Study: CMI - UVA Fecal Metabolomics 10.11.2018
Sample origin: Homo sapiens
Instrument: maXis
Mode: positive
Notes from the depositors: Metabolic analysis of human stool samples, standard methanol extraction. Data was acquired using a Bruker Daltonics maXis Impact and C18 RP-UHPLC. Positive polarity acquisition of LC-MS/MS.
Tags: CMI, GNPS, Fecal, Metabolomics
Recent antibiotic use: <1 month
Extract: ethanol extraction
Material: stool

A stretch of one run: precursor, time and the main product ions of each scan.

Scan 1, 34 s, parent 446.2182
**INTENSE (>20%)** 86.0957; 132.1018
**MODERATE (5-20%)** 149.0599
**FAINT (<5%)** 87.0976; 133.1074

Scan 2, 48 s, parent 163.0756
**INTENSE (>20%)** 84.9593; 105.0319; 163.0736
**MODERATE (5-20%)** 95.0330; 95.0477; 102.9686; 106.0323; 116.0534; 145.0152; 147.0477

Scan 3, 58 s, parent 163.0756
**INTENSE (>20%)** 84.9595; 102.9690; 105.0324; 163.0771
**MODERATE (5-20%)** 100.9358; 116.9724; 118.9403; 145.0183; 151.0358; 158.0129

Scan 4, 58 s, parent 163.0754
**INTENSE (>20%)** 84.9592; 102.9706; 105.0332; 120.0795; 163.0767
**MODERATE (5-20%)** 83.0061; 93.0359; 102.0522; 118.9423; 121.0886

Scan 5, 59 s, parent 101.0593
**INTENSE (>20%)** 101.0587
**MODERATE (5-20%)** 77.0351; 83.0502; 84.9504

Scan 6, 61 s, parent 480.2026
**INTENSE (>20%)** 120.0802; 166.0866
**MODERATE (5-20%)** 121.0852; 149.0567; 167.0907
**FAINT (<5%)** 103.0564; 157.0192; 210.9921; 215.0178; 241.8736

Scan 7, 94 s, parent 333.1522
**INTENSE (>20%)** 105.0334; 149.0595
**MODERATE (5-20%)** 150.0633
**FAINT (<5%)** 154.9027

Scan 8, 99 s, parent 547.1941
**INTENSE (>20%)** 337.1057
**MODERATE (5-20%)** 164.9768; 203.0238; 216.1152; 233.0794; 247.9325; 255.0821; 285.9503; 338.1079; 339.1064

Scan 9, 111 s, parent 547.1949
**INTENSE (>20%)** 337.1059
**MODERATE (5-20%)** 229.9242; 233.0785; 283.0247; 287.9191; 337.0611; 338.1153; 339.1109; 399.9830; 424.2029

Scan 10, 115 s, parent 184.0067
**INTENSE (>20%)** 84.9596; 97.9676; 113.9643; 131.9725; 141.9559; 159.9693; 184.0033
**MODERATE (5-20%)** 78.0316; 117.9783; 130.0379

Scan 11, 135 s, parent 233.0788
**INTENSE (>20%)** 143.9965; 233.0813
**MODERATE (5-20%)** 84.9574; 102.9694; 160.9889; 162.9686; 163.0234; 178.9972; 181.0356; 217.0947

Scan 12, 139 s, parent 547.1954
**INTENSE (>20%)** 233.0800; 337.1047; 338.1104
**MODERATE (5-20%)** 131.0051; 261.9684; 309.9156; 312.8842; 347.8568; 357.0213; 380.9648

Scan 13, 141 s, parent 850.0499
**INTENSE (>20%)** 409.7354; 534.3555; 675.9775; 807.9988; 809.0115
**MODERATE (5-20%)** 231.9450; 242.9297; 574.8715; 680.5377; 850.0413

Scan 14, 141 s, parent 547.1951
**INTENSE (>20%)** 233.0816; 337.1035; 338.1120
**MODERATE (5-20%)** 97.9689; 118.0820; 128.0699; 195.9815; 225.1210; 339.1107; 456.0396

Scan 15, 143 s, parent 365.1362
**INTENSE (>20%)** 365.1360
**FAINT (<5%)** 123.0462; 125.0971; 144.9492; 175.0329; 196.0307; 201.0376; 211.0647; 234.9597; 243.0976

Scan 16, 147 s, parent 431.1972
**INTENSE (>20%)** 95.0497; 125.0052; 137.0853; 138.0904; 170.0618; 215.1223; 306.1637; 355.0966; 368.1288; 413.1943

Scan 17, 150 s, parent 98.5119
**INTENSE (>20%)** 86.5055; 87.0018; 96.0083

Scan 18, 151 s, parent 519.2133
**INTENSE (>20%)** 146.0604; 188.0706; 205.0981
**MODERATE (5-20%)** 118.0648; 132.0802; 143.0731; 159.0967; 170.0581; 206.1023
**FAINT (<5%)** 189.0733

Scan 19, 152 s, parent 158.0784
**INTENSE (>20%)** 94.0410; 131.0635
**MODERATE (5-20%)** 81.0323; 95.0459; 120.0288; 125.0066; 126.0137; 127.0469; 136.0496; 139.0984

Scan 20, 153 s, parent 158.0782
**INTENSE (>20%)** 94.0407; 131.0636
**MODERATE (5-20%)** 96.0566; 105.0401; 125.0049; 127.0466; 130.0559; 139.0999
**FAINT (<5%)** 95.0453; 132.0639

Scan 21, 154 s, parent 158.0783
**INTENSE (>20%)** 94.0408; 131.0637
**MODERATE (5-20%)** 95.0462; 105.0407; 125.0056; 126.0133; 139.0989
**FAINT (<5%)** 90.0371; 96.0560; 132.0655

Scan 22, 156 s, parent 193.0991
**INTENSE (>20%)** 94.0408; 119.0559
**MODERATE (5-20%)** 95.0481; 111.0900; 125.0044; 126.0912; 139.1006; 144.0674; 169.1364; 171.0754

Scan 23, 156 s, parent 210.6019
**INTENSE (>20%)** 95.0472; 120.0448; 121.0288; 125.0052; 149.0601; 165.0549; 188.0730
**MODERATE (5-20%)** 105.0338; 170.0612; 179.0696

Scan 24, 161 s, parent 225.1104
**INTENSE (>20%)** 94.0424; 109.0992; 178.0653; 183.0292; 202.0689; 225.1113
**MODERATE (5-20%)** 109.0655; 156.0670; 159.1083; 174.0366

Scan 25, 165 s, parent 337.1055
**INTENSE (>20%)** 337.1067
**MODERATE (5-20%)** 109.0883; 136.0785; 137.0473; 158.0436; 166.0551; 192.0657; 196.1051
**FAINT (<5%)** 160.0926; 335.1024

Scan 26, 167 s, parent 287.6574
**INTENSE (>20%)** 124.0760; 166.0872; 219.1138
**MODERATE (5-20%)** 125.0788; 159.0908; 176.0563; 195.0909; 220.1164; 256.1245; 262.1568

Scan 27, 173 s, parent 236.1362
**INTENSE (>20%)** 94.0407; 140.0616; 153.1023; 163.0924
**MODERATE (5-20%)** 110.0586; 125.0055; 125.1076; 139.0870; 141.0631; 214.0911

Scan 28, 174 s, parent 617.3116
**INTENSE (>20%)** 176.0494; 180.1021; 315.1490
**MODERATE (5-20%)** 124.0754; 125.0046; 130.0552; 188.0475; 224.0981; 303.1711; 316.1535

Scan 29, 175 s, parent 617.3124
**INTENSE (>20%)** 180.1020; 315.1495
**MODERATE (5-20%)** 124.0758; 125.0048; 130.0558; 138.0910; 176.0487; 270.0928; 303.1717; 316.1530

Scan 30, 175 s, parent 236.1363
**INTENSE (>20%)** 94.0411; 140.0619; 153.1018; 163.0921
**MODERATE (5-20%)** 113.0581; 125.1079; 139.0858; 141.0643; 186.0850; 219.0987
